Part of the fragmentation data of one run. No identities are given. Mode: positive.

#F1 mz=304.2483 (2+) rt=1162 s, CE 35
Strong (> 20 %)	69.0703, 111.1173, 199.1698
Weak (≤ 20 %)	55.0545, 82.7730, 93.7168, 94.9299, 98.0927, 108.8777, 112.8962, 114.8934, 118.7328, 132.2237, 177.1080, 237.2088, 248.9399

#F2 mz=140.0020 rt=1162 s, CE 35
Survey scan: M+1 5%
Strong (> 20 %)	69.0340
Weak (≤ 20 %)	51.0759, 117.0380

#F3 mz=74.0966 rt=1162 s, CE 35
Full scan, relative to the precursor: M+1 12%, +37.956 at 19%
Strong (> 20 %)	74.0970
Weak (≤ 20 %)	60.6474

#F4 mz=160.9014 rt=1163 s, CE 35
Strong (> 20 %)	51.8504, 55.1909, 68.5963, 81.5782, 85.9228, 86.8572, 89.2850, 112.1695, 118.0701

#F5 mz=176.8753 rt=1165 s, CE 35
Strong (> 20 %)	176.8761
Weak (≤ 20 %)	50.0745, 73.0368, 82.8775

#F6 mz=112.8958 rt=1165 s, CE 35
Strong (> 20 %)	55.2198, 57.3857, 61.6822, 63.2002, 83.5855, 91.1779, 96.7618, 103.2820, 104.9893, 108.5530, 109.5200, 112.8963

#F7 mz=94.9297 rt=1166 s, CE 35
Strong (> 20 %)	62.4534, 63.7291, 67.4176, 75.8003, 81.1510, 82.7561, 92.6335

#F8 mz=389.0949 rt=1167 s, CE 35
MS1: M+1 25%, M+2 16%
Strong (> 20 %)	71.0939, 107.8629, 107.9232, 107.9279, 176.8756, 219.8451, 271.9433, 366.4394, 389.0970

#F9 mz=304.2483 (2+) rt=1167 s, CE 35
Strong (> 20 %)	69.0703, 111.1173, 199.1700
Weak (≤ 20 %)	50.9552, 55.0545, 55.8197, 56.8981, 57.5307, 59.3489, 69.6146, 74.5259, 77.1557, 82.4226, 94.4965, 107.8630, 111.8878, 112.8961, 114.8934, 142.4877, 173.5457, 268.0513, 298.6176, 341.3507, 344.6840, 432.2391

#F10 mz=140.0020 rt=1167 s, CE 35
Strong (> 20 %)	60.9396, 69.0339, 127.8466

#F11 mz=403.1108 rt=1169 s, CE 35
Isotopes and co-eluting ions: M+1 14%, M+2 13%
Strong (> 20 %)	112.8960, 206.0881, 232.8917, 243.2708, 275.7336, 388.2047, 403.1130

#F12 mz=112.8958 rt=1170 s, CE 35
Strong (> 20 %)	57.1884, 62.6964, 68.3564, 69.6813, 69.8577, 112.8961

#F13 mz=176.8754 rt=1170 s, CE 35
Strong (> 20 %)	176.8757
Weak (≤ 20 %)	52.9135, 68.9335, 111.0796

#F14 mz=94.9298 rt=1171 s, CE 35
Strong (> 20 %)	50.3965, 50.5253, 52.0485, 57.5030, 58.8715, 61.2223, 79.4707, 85.1800

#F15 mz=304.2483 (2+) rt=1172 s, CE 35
Strong (> 20 %)	69.0703, 111.1173, 199.1701
Weak (≤ 20 %)	51.9094, 53.0462, 55.0544, 63.6786, 67.6337, 72.7270, 82.7952, 112.8961, 157.7494, 166.4265, 173.5349, 196.7634, 221.5867, 238.4489, 260.8324, 273.6345, 313.0183, 321.0959, 362.9111, 396.1154, 446.1645, 511.0360, 532.1381

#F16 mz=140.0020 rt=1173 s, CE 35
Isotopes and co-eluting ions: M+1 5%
Strong (> 20 %)	50.9017, 55.0625, 69.0339, 71.9576, 80.8731, 100.0744

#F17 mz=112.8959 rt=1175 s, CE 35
Strong (> 20 %)	71.6800, 75.1338, 83.4270, 100.5874, 112.8962

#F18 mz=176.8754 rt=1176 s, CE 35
Strong (> 20 %)	176.8760
Weak (≤ 20 %)	71.0081, 99.9193, 173.1477

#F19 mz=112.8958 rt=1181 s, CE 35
Strong (> 20 %)	59.0135, 94.0906, 104.1210, 112.8962

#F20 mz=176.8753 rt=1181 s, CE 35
Strong (> 20 %)	111.0793, 176.8759
Weak (≤ 20 %)	52.9958, 110.8730, 114.0639

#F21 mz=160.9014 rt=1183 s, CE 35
Strong (> 20 %)	85.8920, 94.9940, 101.9520, 146.0719, 160.9016

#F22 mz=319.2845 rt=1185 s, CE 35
Strong (> 20 %)	59.0494, 79.9259, 94.9298, 102.0151, 112.8961, 211.8593, 237.1689
Weak (≤ 20 %)	76.9846, 172.7864

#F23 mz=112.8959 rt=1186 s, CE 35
Strong (> 20 %)	51.4189, 56.7241, 57.5408, 59.2977, 64.5938, 73.5006, 76.2892, 83.8533, 112.8961

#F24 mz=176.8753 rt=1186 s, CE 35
Strong (> 20 %)	176.8759
Weak (≤ 20 %)	76.9989, 111.0796, 137.0868, 150.1821

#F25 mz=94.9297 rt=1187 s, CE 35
Strong (> 20 %)	68.8850, 76.0727

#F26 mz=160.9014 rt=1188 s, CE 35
Strong (> 20 %)	51.9439, 57.9293, 63.9948, 98.0217, 130.0319, 160.9021

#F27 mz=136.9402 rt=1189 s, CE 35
Strong (> 20 %)	55.9066, 81.0702

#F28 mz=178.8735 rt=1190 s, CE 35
Strong (> 20 %)	75.9816, 82.1040, 87.1099, 88.0217, 88.0786, 126.8561, 135.8816

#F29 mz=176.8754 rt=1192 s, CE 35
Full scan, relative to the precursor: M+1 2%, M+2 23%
Strong (> 20 %)	55.1250, 121.5512, 173.5457, 176.8762
Weak (≤ 20 %)	54.6971, 54.8376, 68.0033, 71.1325, 96.8244, 116.9992, 117.7556, 136.3369

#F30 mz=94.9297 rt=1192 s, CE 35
Strong (> 20 %)	60.4650, 68.3384, 69.1688, 70.0032, 88.6738, 91.2948

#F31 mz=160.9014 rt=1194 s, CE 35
Strong (> 20 %)	55.0346, 64.0360, 83.9539, 160.9021

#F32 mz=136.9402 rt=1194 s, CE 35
Strong (> 20 %)	61.9715, 61.9962, 81.0703, 81.9370

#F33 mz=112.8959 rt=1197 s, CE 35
Strong (> 20 %)	51.5601, 56.4419, 61.2921, 63.4183, 72.4607, 83.7527, 98.1103, 103.5887, 107.7502, 112.8961

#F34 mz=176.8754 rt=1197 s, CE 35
Strong (> 20 %)	176.8761
Weak (≤ 20 %)	51.9128, 58.0378, 87.0832, 114.0825, 141.8167

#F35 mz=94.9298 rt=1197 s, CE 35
Strong (> 20 %)	53.0454, 80.9378

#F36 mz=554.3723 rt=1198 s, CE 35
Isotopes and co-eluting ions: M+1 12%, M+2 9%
Strong (> 20 %)	76.8959, 111.9029, 112.8962, 117.8353, 128.0897, 130.1037, 149.9700, 149.9929, 152.9276, 153.0013, 176.8759, 177.8653, 204.2102, 219.8645, 219.9274, 281.2321, 294.8150, 324.6705, 494.5491, 526.0073, 554.3735

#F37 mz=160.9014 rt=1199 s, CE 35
Strong (> 20 %)	56.3833, 57.5263, 59.6069, 75.5404, 121.4583, 124.4116, 139.1243, 154.5872, 160.9017

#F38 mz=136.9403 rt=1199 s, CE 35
Strong (> 20 %)	81.0702, 95.0859, 103.8787

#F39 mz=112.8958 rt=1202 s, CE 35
Strong (> 20 %)	102.9004, 103.9575, 112.8961

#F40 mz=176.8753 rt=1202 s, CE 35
Strong (> 20 %)	173.5462, 176.8758
Weak (≤ 20 %)	50.1306, 50.9479, 52.2624, 59.2939, 59.3918, 71.3333, 71.6258, 78.4180, 103.1570

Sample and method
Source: Vibrio cholerae
MS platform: Thermo Fusion Orbitrap
Method: hilic pos
Material: bacterial cells
Strain: N16961 background
Run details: factor: mutanat; sample source: Bacterial origin
Title: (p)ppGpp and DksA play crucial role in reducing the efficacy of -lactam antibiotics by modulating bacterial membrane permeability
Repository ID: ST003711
